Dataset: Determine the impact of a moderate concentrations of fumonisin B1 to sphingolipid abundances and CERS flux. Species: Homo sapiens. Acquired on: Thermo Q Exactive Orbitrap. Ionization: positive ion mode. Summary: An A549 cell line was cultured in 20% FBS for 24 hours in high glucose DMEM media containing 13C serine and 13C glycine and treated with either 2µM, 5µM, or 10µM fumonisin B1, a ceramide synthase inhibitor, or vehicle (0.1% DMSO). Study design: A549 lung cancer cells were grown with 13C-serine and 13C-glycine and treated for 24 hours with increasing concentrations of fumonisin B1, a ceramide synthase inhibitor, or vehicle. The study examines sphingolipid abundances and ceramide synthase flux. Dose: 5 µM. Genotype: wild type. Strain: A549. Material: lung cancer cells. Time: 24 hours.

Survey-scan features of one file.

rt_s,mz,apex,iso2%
658,880.592,8.9e6,15
658,863.564,3.6e6,18
658,885.546,2.7e6,-
658,603.535,1.6e7,9
658,897.623,3.0e6,18
658,715.582,2.0e6,9
659,693.600,9.5e6,10
659,778.538,7.4e6,-
659,675.590,7.4e6,10
659,651.535,4.8e6,8
659,928.591,4.3e6,-
660,805.575,3.9e6,13
660,513.537,2.8e6,-
660,1652.096,1.9e6,47
661,692.522,1.9e7,9
661,1791.149,6.6e6,61
662,627.535,1.1e8,10
662,904.591,8.4e7,15
662,887.565,3.6e7,16
662,909.546,8.1e6,16
662,839.554,6.6e6,-
662,774.281,2.7e6,-
662,531.408,3.1e6,-
662,1774.122,2.7e6,67
662,649.401,2.6e6,14
663,649.303,2.5e6,-
664,632.277,1.1e7,4
664,620.566,6.6e6,9
664,1702.112,3.3e6,50
664,809.606,3.2e6,13
664,754.538,2.0e7,11
664,1678.111,2.0e6,45
665,730.538,8.3e7,11
665,791.554,1.4e7,-
665,812.544,6.7e6,47
665,788.543,3.9e6,-
665,815.554,2.8e7,12
666,742.311,4.3e6,-
666,664.528,8.8e6,7
666,873.622,3.8e6,17
667,837.534,2.5e6,-
667,856.596,2.0e6,18
668,804.554,1.2e7,14
668,653.550,5.2e6,12
668,930.607,4.4e6,19
669,781.575,7.9e6,10
669,808.570,6.9e6,13
669,591.535,3.1e6,-
669,752.520,2.3e6,-
669,779.554,5.8e6,-
671,841.569,3.1e6,12
671,723.569,4.7e7,10
671,596.566,1.5e7,9
672,718.538,3.4e7,10
672,785.606,5.6e6,12
672,831.590,2.6e6,16
672,911.562,2.0e6,-
672,722.563,1.9e6,-
672,742.311,8.8e6,5
672,759.337,3.0e6,-
674,681.522,4.9e6,13
674,690.543,3.1e6,13
675,703.575,4.3e8,40
675,1406.143,6.6e6,99
675,646.581,3.1e6,12
675,725.556,1.8e7,39
676,854.569,5.6e6,17
676,817.569,8.9e6,-
676,814.559,2.3e6,-
676,1483.121,1.8e6,-
677,1409.106,6.3e6,70
677,767.554,2.5e6,-
678,780.553,8.8e7,-
678,728.520,1.9e7,-
678,1412.070,1.4e7,38
678,1486.085,6.0e6,48
678,802.536,3.5e6,-
678,1436.070,2.2e6,41
678,744.494,2.1e6,-
678,783.562,2.1e6,-
678,706.538,4.5e8,11
679,1595.110,2.6e6,46
679,629.550,2.6e7,10
679,906.606,1.8e7,15
679,742.311,1.1e7,6
679,889.580,8.4e6,17
679,830.569,6.6e6,-
679,759.337,4.1e6,-
679,911.562,2.9e6,-
679,887.562,2.3e6,-
680,882.607,9.9e6,18
680,768.554,6.9e6,14
680,738.506,5.3e6,44
680,865.580,5.1e6,27
682,744.553,2.4e7,12
682,1682.142,2.3e6,39
682,1658.142,2.0e6,45
682,605.550,4.0e7,9
682,790.559,3.1e7,36
682,1586.131,5.3e6,42
682,1583.121,3.2e6,80
683,793.569,9.4e7,11
683,756.553,4.6e7,11
683,536.165,5.9e6,26
683,880.585,3.3e6,-
683,834.585,2.5e6,-
683,678.543,2.3e6,-
683,738.646,3.7e7,10
683,729.591,1.2e7,18
683,815.551,7.4e6,-
683,932.622,5.0e6,17
683,655.566,4.7e6,17
683,818.571,3.9e6,-
683,756.326,3.3e6,-
683,507.526,2.4e6,-
683,915.595,2.0e6,-
684,806.569,7.3e7,-
684,525.537,3.6e7,6
684,543.547,1.3e7,7
684,822.754,5.9e6,16
684,758.285,4.3e6,-
684,1438.085,3.6e6,65
684,896.770,2.9e6,-
684,812.541,2.8e6,-
684,809.578,2.5e6,-
684,524.531,2.4e6,-
684,740.558,2.2e6,-
684,1525.116,4.5e6,-
684,565.529,4.3e6,-
685,759.337,4.4e6,-
685,369.351,3.8e6,-
686,732.272,1.8e7,4
686,856.585,1.2e7,20
686,749.296,7.5e6,-
686,743.313,3.4e6,-
686,796.577,2.4e6,-
686,1488.099,2.2e6,-
686,732.554,1.2e9,12
686,1464.101,6.6e7,42
686,843.585,3.3e6,21
686,716.558,2.8e6,-
687,643.566,3.1e6,-
687,897.774,2.1e6,-
687,754.535,3.9e7,-
687,764.522,8.7e6,-
687,920.622,1.9e6,-
688,705.591,5.0e7,106
688,770.569,6.2e6,-
688,1437.137,1.9e6,-
688,908.623,1.8e6,-
688,690.507,9.7e6,40
688,770.509,3.2e6,-
688,549.488,2.8e6,-
689,1452.101,2.1e6,44
689,631.566,3.3e6,-
690,756.541,2.4e6,-
690,1422.054,2.0e6,-
690,1483.940,2.9e6,77
690,1466.910,2.4e6,95
691,774.280,5.2e6,-
691,791.307,3.0e6,-
691,1538.116,6.3e6,-
691,771.573,3.7e6,-
691,819.585,2.4e6,-
692,1490.116,1.9e7,49
692,746.286,1.5e7,4
692,717.591,5.5e6,46
692,763.312,3.0e6,-
692,651.567,2.1e6,-
692,806.569,1.1e8,-
692,828.551,5.0e6,-
692,809.578,2.5e6,-
694,720.554,6.1e7,10
694,1588.132,2.6e6,-
694,780.551,2.2e7,-
694,764.522,1.6e7,37
694,764.558,7.1e6,-
694,1514.116,6.0e6,-
695,716.523,2.2e7,-
695,804.551,1.7e7,-
695,1516.131,1.6e7,-
695,1564.132,1.1e7,-
695,785.578,9.8e6,-
695,1478.117,3.3e6,44
695,623.503,2.6e6,-
695,576.507,2.5e6,-
695,1502.117,2.3e6,-
695,758.569,5.3e8,13
695,782.569,4.4e8,-
695,660.308,7.5e7,4
695,1540.132,2.2e7,51
695,677.334,1.4e7,6
695,720.365,2.8e6,-
696,682.290,3.2e6,-
696,1474.083,2.4e6,76
696,796.524,2.0e6,-
696,756.326,1.8e6,-
697,690.543,9.6e6,-
697,1518.138,7.2e6,-
697,1498.084,4.7e6,94
697,1480.076,3.8e6,72
697,1522.084,3.5e6,65
697,1504.075,2.9e6,77
697,722.512,3.9e7,20
697,575.503,5.1e6,-
697,581.493,2.6e6,-
697,744.494,2.0e6,-
698,740.523,4.6e7,48
698,766.574,1.2e7,15
698,599.503,9.8e6,9
698,718.529,5.9e6,-
698,882.601,2.1e6,26
699,832.585,5.8e7,15
699,854.567,2.6e6,-
699,710.512,2.5e6,18
699,762.504,2.0e6,-
699,692.559,2.4e7,9
700,1590.148,4.0e6,-
700,1528.132,2.3e6,-
700,1504.132,4.1e6,57
700,790.575,3.0e6,-
700,657.582,2.3e6,-
701,790.538,1.3e7,40
701,1566.143,5.7e6,63
701,746.570,2.0e8,11
701,750.595,2.5e6,-
701,1559.179,1.8e6,40
702,808.585,2.7e8,15
702,751.601,6.8e7,10
702,830.567,1.1e7,-
702,1554.148,5.9e6,58
702,1616.163,4.3e6,48
702,1493.134,2.5e6,-
703,709.554,1.0e7,10
703,1530.147,3.4e6,-
703,1512.101,2.6e6,-
703,1574.116,2.1e6,-
703,1592.162,5.1e6,36
703,788.520,4.0e6,-
703,704.523,3.5e6,-
703,568.535,2.5e6,-
704,766.538,7.9e7,46
704,625.519,1.3e7,8
704,792.590,6.6e6,-
704,1550.114,2.4e6,85
704,607.391,1.8e6,-
704,858.601,5.0e6,21
704,1532.068,2.6e6,99
705,742.539,1.5e7,30
705,674.512,8.8e6,17
705,601.519,3.0e6,12
706,780.590,1.9e6,-
706,568.297,1.8e6,-
706,716.559,2.6e7,-
706,1484.921,5.0e6,82
706,736.528,2.2e6,-
706,856.583,1.9e6,-
707,784.585,1.9e8,13
707,731.607,3.0e7,45
707,832.264,4.1e6,-
707,849.290,2.0e6,-
707,772.585,9.4e7,12
707,794.567,4.7e6,-
707,820.585,3.2e6,-
708,790.574,1.1e7,-
708,1194.818,7.3e6,35
708,740.556,2.9e6,-
709,1518.148,7.3e6,-
709,1569.166,3.0e6,-
709,520.509,2.3e6,-
709,1500.097,2.3e6,-
710,756.551,2.4e7,-
710,730.539,6.0e6,-
710,1506.148,5.0e6,40
710,1452.137,4.4e6,41
710,1543.151,4.3e6,-
710,734.570,6.1e8,12
710,718.575,7.2e7,10
710,1468.133,1.9e7,45
710,1482.091,5.9e6,-
710,607.508,2.9e6,10
710,772.528,2.0e6,-
711,748.527,5.6e7,23
711,770.510,2.4e6,-
711,821.602,1.8e6,-
711,796.585,1.4e7,13
711,1500.142,3.0e6,-
712,766.574,5.2e7,-
712,704.559,3.7e6,-
712,834.601,5.0e7,14
712,792.590,1.5e7,12
712,665.583,5.9e6,13
712,692.522,2.2e6,-
713,766.678,1.2e7,10
713,742.574,1.1e7,-
713,1458.091,8.4e6,51
713,754.538,3.7e6,-
713,1472.049,2.7e6,86
713,1485.955,2.7e6,92
713,1468.927,2.3e6,101
713,846.279,2.1e6,-
713,1448.048,1.3e7,74
713,583.508,1.2e7,8
713,746.510,6.0e6,-
713,816.590,3.3e6,-
713,1478.153,1.9e6,60
714,724.528,2.2e8,21
714,610.184,1.7e7,26
714,1494.148,1.4e7,44
714,1508.105,3.7e6,-
714,1526.155,3.0e6,-
714,1594.179,2.7e6,65
714,1533.164,2.3e6,-
714,768.589,4.9e7,13
714,706.574,4.3e6,-
714,822.601,3.7e6,-
715,1484.106,4.9e7,53
715,744.591,1.9e7,14
715,1528.169,6.3e6,48
715,700.528,6.1e6,16
715,1544.162,5.7e6,-
715,553.568,8.8e6,-
715,1535.124,3.5e6,-
716,820.359,9.3e6,-
716,1519.597,4.5e6,-
716,571.579,4.1e6,-
716,1504.168,2.9e6,35
716,1882.426,2.0e6,-
716,1882.925,1.9e6,-
716,760.585,2.2e9,13
716,760.304,2.4e8,4
716,1520.163,1.8e8,49
716,777.327,8.7e7,5
716,1900.955,3.1e6,-
717,774.542,6.0e6,-
717,782.283,5.0e6,-
717,1536.623,4.6e6,25
717,823.605,2.2e6,-
717,798.540,4.9e6,-
717,1542.145,3.2e6,-
717,1534.120,2.6e6,-
718,782.567,4.5e7,-
718,1478.116,1.9e7,88
718,818.606,3.3e6,-
718,1442.058,2.1e6,69
718,1552.171,2.1e6,-
718,718.538,5.7e7,46
718,577.519,1.8e7,10
718,860.616,7.9e6,21
718,1570.178,6.0e6,-
718,730.574,2.9e6,-
718,1151.365,2.1e6,-
719,1510.122,1.6e7,60
719,609.524,3.4e6,-
719,1508.162,2.6e6,-
719,740.521,2.4e6,-
720,1554.185,3.3e6,57
720,750.544,6.7e7,22
720,748.585,1.9e7,-
720,1468.075,2.8e6,98
720,772.525,2.0e6,-
721,735.628,2.4e6,-
721,688.528,1.9e6,-
721,794.605,3.8e7,13
721,791.343,2.1e7,6
721,1563.211,2.3e6,-
722,774.317,9.5e7,5
722,732.590,7.7e6,14
722,1536.137,4.6e6,97
722,550.628,4.6e6,-
722,796.299,2.7e6,-
722,824.556,2.4e6,-
722,1595.182,2.0e6,-
722,1546.179,3.1e7,49
722,798.600,9.2e6,-
722,1504.131,6.6e6,87
722,802.626,2.1e6,-
723,803.632,5.1e7,14
723,1589.227,3.7e6,58
723,786.601,8.3e8,14
723,834.601,3.7e7,-
723,1572.194,3.3e7,48
723,808.583,2.8e7,-
723,1530.146,1.4e7,72
723,1580.202,2.4e6,54
724,1620.194,2.8e6,-
724,744.554,1.1e8,30
724,603.535,2.4e7,9
724,792.553,1.2e7,65
724,1488.099,4.6e6,94
725,766.536,4.4e6,-
725,651.534,2.1e6,-
726,1596.194,1.0e7,53
726,749.589,8.9e6,-
726,832.583,4.8e6,-
726,1621.198,2.8e6,73
726,810.601,1.9e8,-
726,1554.147,9.1e6,-
726,1512.098,4.8e6,-
727,1514.107,8.5e6,43
